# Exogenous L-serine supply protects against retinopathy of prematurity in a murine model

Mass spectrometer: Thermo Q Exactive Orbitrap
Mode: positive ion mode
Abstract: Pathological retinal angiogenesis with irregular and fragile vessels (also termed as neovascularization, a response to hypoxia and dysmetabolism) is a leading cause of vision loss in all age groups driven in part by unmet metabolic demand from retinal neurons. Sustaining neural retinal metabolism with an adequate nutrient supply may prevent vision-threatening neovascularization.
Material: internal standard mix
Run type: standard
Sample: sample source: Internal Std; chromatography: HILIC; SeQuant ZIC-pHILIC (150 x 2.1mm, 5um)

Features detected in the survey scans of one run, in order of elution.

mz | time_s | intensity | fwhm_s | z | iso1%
128.0453 | 58 | 3.0e4 | 6 | - | -
114.0551 | 58 | 2.9e4 | 6 | - | -
100.0872 | 58 | 2.9e4 | 11 | - | -
133.0609 | 58 | 2.8e4 | 7 | - | -
146.0920 | 58 | 2.7e4 | 8 | - | -
176.0926 | 58 | 2.7e4 | 7 | - | -
194.1030 | 58 | 2.6e4 | 7 | - | -
154.0607 | 58 | 2.6e4 | 6 | - | -
164.0926 | 58 | 2.6e4 | 6 | - | -
174.0867 | 58 | 2.6e4 | 8 | - | -
182.0918 | 58 | 2.5e4 | 9 | - | -
209.1027 | 58 | 2.4e4 | 8 | - | -
178.1081 | 58 | 2.3e4 | 13 | - | -
186.0867 | 58 | 2.3e4 | 7 | - | -
181.0714 | 58 | 2.2e4 | 6 | - | -
155.0811 | 58 | 2.2e4 | 13 | - | -
185.1027 | 58 | 2.2e4 | 7 | - | -
147.0760 | 58 | 2.2e4 | 7 | - | -
206.1028 | 58 | 2.0e4 | 7 | - | -
180.0874 | 58 | 2.0e4 | 16 | - | -
191.0921 | 58 | 1.9e4 | 15 | - | -
139.0499 | 58 | 1.9e4 | 13 | - | -
85.0513 | 58 | 1.8e4 | 7 | - | -
159.0759 | 58 | 1.7e4 | 11 | - | -
138.0771 | 58 | 1.5e4 | 8 | - | -
150.0770 | 58 | 1.5e4 | 11 | - | -
177.0766 | 58 | 1.4e4 | 13 | - | -
71.0610 | 58 | 1.4e4 | 11 | - | -
210.0978 | 58 | 1.4e4 | 15 | - | -
236.1135 | 58 | 1.3e4 | 8 | - | -
166.0718 | 58 | 1.1e4 | 20 | - | -
205.1076 | 58 | 1.1e4 | 19 | - | -
121.0760 | 58 | 1.0e4 | 64 | - | -
186.0575 | 59 | 1.1e4 | 160 | - | -
144.9507 | 61 | 3.7e4 | 20 | - | -
121.0315 | 61 | 6.3e3 | 25 | - | -
222.0241 | 62 | 9.7e3 | 140 | - | -
135.1013 | 62 | 8.9e3 | 80 | - | -
214.2522 | 62 | 6.6e3 | 39 | - | -
265.0026 | 63 | 1.2e4 | 142 | - | -
